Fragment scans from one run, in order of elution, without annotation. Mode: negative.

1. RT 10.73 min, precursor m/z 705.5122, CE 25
218.218 22
236.834 22
255.234 100
303.232 50
333.003 23
561.235 27

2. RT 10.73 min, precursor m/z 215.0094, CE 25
214.960 1
215.009 100
215.049 1
215.058 1
215.127 1

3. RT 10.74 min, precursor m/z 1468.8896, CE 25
75.007 4
87.008 26
89.023 4
101.023 6
113.023 5
116.034 5
142.050 3
143.035 4
154.051 5
158.045 15
163.210 4
186.040 3
218.068 5
262.094 7
306.083 78
958.722 6
1161.800 14
1468.889 100

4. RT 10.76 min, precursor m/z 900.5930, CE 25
112.985 100
279.232 6
283.264 6
301.235 3
349.274 16
772.583 2
840.615 10

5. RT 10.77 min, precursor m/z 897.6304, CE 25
112.985 100
273.841 2
301.209 5
335.388 2
769.623 21
812.343 3

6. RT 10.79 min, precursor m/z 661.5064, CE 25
81.128 75
229.203 84
301.210 100
657.884 84

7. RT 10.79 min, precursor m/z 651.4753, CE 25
137.847 70
301.213 100
347.654 74
487.193 81

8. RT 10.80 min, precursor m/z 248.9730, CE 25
248.912 1
248.973 100
249.035 1
249.149 1

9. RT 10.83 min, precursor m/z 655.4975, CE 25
227.201 30
253.217 75
255.233 89
281.249 73
294.344 27
301.228 100
609.575 32

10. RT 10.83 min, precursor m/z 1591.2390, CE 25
78.958 3
82.623 3
82.734 3
168.042 8
255.233 2
281.248 17
282.252 3
283.263 5
301.220 5
743.608 100
744.612 90
772.584 11
773.592 7
803.626 3
804.629 3

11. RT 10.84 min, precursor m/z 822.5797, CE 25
255.232 2
281.213 4
281.221 2
281.248 100
283.264 37
301.237 3
303.232 7
331.264 7
508.341 8
754.566 2
772.423 2
772.587 63

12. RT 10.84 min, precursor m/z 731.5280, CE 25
186.980 7
252.089 7
255.233 22
267.233 20
268.236 15
279.234 11
281.248 100
282.253 25
283.261 9
295.267 9
303.232 38
329.249 8
345.287 8
383.296 8
685.574 31

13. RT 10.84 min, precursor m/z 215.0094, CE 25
214.961 1
214.970 1
215.009 100
215.048 1
215.058 1
215.128 1

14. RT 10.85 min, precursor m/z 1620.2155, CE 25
85.842 3
168.043 2
281.248 86
283.264 27
508.340 5
772.586 100
832.606 6

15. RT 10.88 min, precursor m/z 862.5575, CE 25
75.007 2
283.264 34
301.241 2
331.264 100
331.310 2
480.308 7
794.571 63
802.654 13

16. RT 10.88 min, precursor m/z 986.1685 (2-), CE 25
78.958 4
152.996 29
174.956 19
279.233 100
279.266 6
280.235 19
281.249 32
282.252 6
283.266 9
301.208 4
415.227 17
592.864 6
772.586 12
773.584 5
905.487 6
906.504 5
940.639 10
1314.172 5

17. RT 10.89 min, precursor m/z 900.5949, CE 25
112.985 100
281.249 2
772.585 3

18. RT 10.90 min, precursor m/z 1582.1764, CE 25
88.285 3
140.011 2
196.037 2
283.264 39
301.215 6
331.219 2
331.264 100
480.311 7
794.571 78

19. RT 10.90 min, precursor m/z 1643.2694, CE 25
78.958 5
88.404 3
88.515 3
168.043 8
281.248 12
282.252 3
283.264 4
301.235 3
772.591 9
773.587 7
795.639 96
796.643 100
856.659 2

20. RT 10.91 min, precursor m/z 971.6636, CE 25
85.029 29
95.013 10
99.008 10
113.023 84
152.995 8
175.025 34
279.233 24
532.692 7
743.608 12
780.601 14
795.633 46
971.663 100

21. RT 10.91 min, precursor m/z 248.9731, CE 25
248.911 1
248.973 100
249.034 1

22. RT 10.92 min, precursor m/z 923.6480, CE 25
112.985 100
795.639 23

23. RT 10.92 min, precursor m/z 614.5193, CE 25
168.051 35
270.293 32
301.198 56
301.240 100
329.726 32

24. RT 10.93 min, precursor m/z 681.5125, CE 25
76.952 20
87.075 18
115.104 18
253.216 90
281.250 100
301.234 76
371.267 22

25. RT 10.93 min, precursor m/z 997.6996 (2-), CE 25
78.958 6
96.044 4
152.995 31
168.044 5
257.549 5
279.233 100
280.237 12
415.226 17
447.253 10
533.959 5
794.557 8
795.640 55
796.638 32
905.512 6
997.694 5
1189.391 5
1466.765 5
1752.793 6

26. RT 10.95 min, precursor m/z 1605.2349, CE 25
78.671 5
79.815 5
95.116 6
110.936 5
111.230 5
116.993 6
173.981 5
179.325 5
197.228 6
239.710 6
279.237 6
283.264 33
331.264 100
480.307 8
625.495 6
794.568 84

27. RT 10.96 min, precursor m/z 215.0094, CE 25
214.961 1
214.971 1
215.009 100
215.048 1
215.058 1
215.128 1

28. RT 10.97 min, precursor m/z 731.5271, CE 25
82.057 28
121.873 32
164.139 32
281.247 100
301.222 94
303.236 39
337.324 34
553.469 82

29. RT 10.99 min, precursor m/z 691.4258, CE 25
99.925 11
100.933 4
115.920 42
116.927 11
154.943 3
255.233 3
279.233 5
353.142 9
355.158 100
379.158 15
381.171 3
411.184 7
435.185 4
691.423 22

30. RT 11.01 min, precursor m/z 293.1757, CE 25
193.159 12
220.146 17
221.154 72
236.105 100
249.185 6
293.177 63

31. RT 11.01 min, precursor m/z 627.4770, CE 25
96.132 35
114.975 32
301.215 100
392.931 41
538.017 40

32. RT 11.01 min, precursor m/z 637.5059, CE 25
126.050 11
176.050 12
195.807 10
231.011 13
338.977 12
505.321 25
591.555 100

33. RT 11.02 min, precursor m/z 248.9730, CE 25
112.985 3
154.973 1
248.973 100

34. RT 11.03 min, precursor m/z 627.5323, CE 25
78.059 48
124.984 41
144.901 50
301.209 100

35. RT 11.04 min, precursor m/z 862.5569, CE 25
140.011 5
152.995 10
168.146 3
253.216 10
259.243 4
279.233 25
283.266 31
303.233 49
308.265 3
311.296 17
331.219 3
331.264 99
331.310 4
480.308 7
508.342 7
747.364 5
794.572 100
802.644 20

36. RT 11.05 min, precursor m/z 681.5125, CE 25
255.232 50
279.233 100
301.241 13
317.075 6
348.094 7
395.213 7
575.042 6
633.367 7

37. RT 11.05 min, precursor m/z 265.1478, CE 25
96.959 6
265.148 100

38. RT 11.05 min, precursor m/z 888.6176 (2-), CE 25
152.995 27
279.233 100
280.236 19
415.226 17
416.228 4
461.250 5
461.749 4
592.366 14
592.865 16
593.367 3
905.494 5
906.496 5

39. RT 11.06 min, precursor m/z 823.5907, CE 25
181.050 4
182.058 8
219.066 6
234.089 4
255.232 4
281.248 13
282.253 8
283.265 7
284.267 4
287.127 4
301.229 8
303.233 4
332.267 5
773.586 9
779.606 4
791.561 27
808.567 21
823.589 100

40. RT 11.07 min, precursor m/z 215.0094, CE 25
214.961 1
215.009 100
215.048 1
215.058 1
215.127 1

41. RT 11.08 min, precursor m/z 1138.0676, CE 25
83.049 1
186.134 1
194.103 1
283.264 1
301.229 2
528.514 2
572.518 1
589.538 1
590.533 10
597.007 1
1007.540 1
1119.453 1
1120.054 2
1138.067 100

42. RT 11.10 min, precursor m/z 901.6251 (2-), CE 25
152.995 27
279.233 100
280.236 18
415.225 15
416.230 3
461.250 5
461.753 3
592.365 15
592.866 17
593.366 3
905.496 6
906.498 4

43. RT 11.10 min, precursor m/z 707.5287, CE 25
117.036 8
279.233 100
281.249 84
438.970 6
684.743 5

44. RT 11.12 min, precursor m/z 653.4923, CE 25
87.008 57
88.003 100
176.154 24
255.233 27
301.202 47
301.239 49

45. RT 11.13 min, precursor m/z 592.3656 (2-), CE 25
78.958 2
110.942 2
152.995 30
279.233 100
280.236 10
335.316 3
414.646 2
415.225 11
461.250 4
562.548 3
892.607 2
905.498 2

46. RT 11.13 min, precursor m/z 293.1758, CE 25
193.159 12
220.146 17
221.154 68
236.105 100
249.186 7
293.178 56

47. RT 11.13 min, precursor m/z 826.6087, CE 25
89.023 8
101.023 10
113.023 6
119.034 7
182.057 5
219.065 5
255.233 27
279.232 8
303.233 83
480.311 7
618.585 38
766.539 48
779.563 6
780.636 41
793.582 5
794.581 30
811.585 35
826.609 100

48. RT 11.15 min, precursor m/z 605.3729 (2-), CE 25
97.509 7
152.995 50
203.125 8
250.363 8
279.232 100
280.238 9
305.249 61
306.252 17
415.227 10
524.991 8
695.280 9
757.586 8

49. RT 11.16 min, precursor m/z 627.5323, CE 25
96.019 37
180.813 38
301.232 100

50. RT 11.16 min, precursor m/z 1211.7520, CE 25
78.958 21
152.995 100
171.007 3
279.233 80
280.236 9
301.232 5
305.249 18
415.225 25
433.236 33
441.243 5
459.252 10
489.264 4
569.227 2
592.364 4
592.862 4
695.467 7
721.479 18
1211.750 48

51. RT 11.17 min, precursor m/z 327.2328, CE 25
75.008 11
80.973 10
120.959 12
146.937 17
281.250 12
283.244 67
301.213 11
327.230 100

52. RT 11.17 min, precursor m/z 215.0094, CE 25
214.961 1
215.009 100
215.059 1
215.128 1

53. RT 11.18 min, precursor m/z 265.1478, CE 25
96.959 6
265.148 100

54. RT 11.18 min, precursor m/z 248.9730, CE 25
112.985 2
248.973 100

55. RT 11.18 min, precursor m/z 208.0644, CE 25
79.956 1
164.107 1
176.858 1
208.064 100

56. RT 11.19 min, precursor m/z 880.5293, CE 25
112.985 5
168.043 3
281.212 2
281.248 97
283.232 3
283.264 36
303.234 2
327.232 3
328.236 2
329.247 6
480.311 7
744.555 100
812.546 14
820.577 10

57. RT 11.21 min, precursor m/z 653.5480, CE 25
101.060 29
112.961 29
240.269 26
301.227 100
628.024 32
653.552 87

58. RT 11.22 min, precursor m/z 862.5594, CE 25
140.010 3
196.037 2
259.243 5
303.233 100
311.295 38
327.231 4
331.264 2
508.340 10
794.570 58
802.619 3

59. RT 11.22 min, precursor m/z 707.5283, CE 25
117.036 10
260.152 5
279.233 100
281.248 60
301.220 19

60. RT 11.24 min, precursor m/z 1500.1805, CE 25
140.011 3
281.213 4
281.249 100
283.264 33
301.218 5
480.311 6
744.555 80

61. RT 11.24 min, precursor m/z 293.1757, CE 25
193.159 14
220.147 19
221.154 74
236.077 2
236.105 100
249.186 7
293.178 72

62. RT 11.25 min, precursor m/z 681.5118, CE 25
113.024 59
205.870 32
255.234 69
279.233 92
286.164 33
301.211 100

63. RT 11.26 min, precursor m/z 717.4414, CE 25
99.925 13
115.920 47
116.927 8
123.083 2
129.952 2
142.124 2
154.943 5
255.233 4
279.232 2
281.249 11
282.251 7
301.230 7
379.158 41
381.174 100
404.885 2
431.143 3
435.183 4
437.200 4

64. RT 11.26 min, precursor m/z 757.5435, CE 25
88.912 14
139.006 25
173.166 16
279.233 60
280.237 38
281.248 100
329.250 30
470.193 16
519.976 18
569.027 16

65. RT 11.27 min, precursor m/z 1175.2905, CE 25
91.021 63
93.000 14
149.009 33
165.040 95
166.041 11
168.054 4
223.028 100
224.028 20
224.830 4
225.025 17
239.060 31
240.059 7
297.046 7
301.205 9
857.258 5
1089.460 6

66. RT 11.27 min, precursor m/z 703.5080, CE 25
110.933 59
227.831 58
301.207 100
424.475 75

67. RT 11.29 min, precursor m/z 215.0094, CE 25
214.961 1
215.009 100
215.048 1
215.058 1
215.127 1

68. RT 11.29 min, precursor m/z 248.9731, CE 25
112.984 2
248.973 100

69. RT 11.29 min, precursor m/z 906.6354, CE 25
230.140 1
283.262 1
307.264 2
770.565 2
906.635 100

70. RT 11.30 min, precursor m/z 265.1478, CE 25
96.959 6
265.148 100

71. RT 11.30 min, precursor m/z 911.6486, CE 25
112.985 100
301.204 3
783.639 23
851.638 2

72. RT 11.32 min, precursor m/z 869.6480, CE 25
84.027 7
112.984 22
301.215 25
331.264 63
332.268 47
378.163 8
668.036 8
809.633 100
857.275 9

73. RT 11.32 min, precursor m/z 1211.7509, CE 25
78.958 24
96.969 2
152.995 100
171.005 3
279.233 48
281.249 3
301.214 8
303.232 3
305.247 17
336.400 2
345.053 3
415.226 24
433.236 33
459.252 9
695.464 5
721.477 18
725.731 3
1211.749 51

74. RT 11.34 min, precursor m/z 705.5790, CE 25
92.942 21
112.984 100
191.782 19
261.716 25
301.229 55
646.603 22

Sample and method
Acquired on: Thermo Q Exactive Plus Orbitrap
Method: negative mode, reversed phase C18
Run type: pooled QC
Sample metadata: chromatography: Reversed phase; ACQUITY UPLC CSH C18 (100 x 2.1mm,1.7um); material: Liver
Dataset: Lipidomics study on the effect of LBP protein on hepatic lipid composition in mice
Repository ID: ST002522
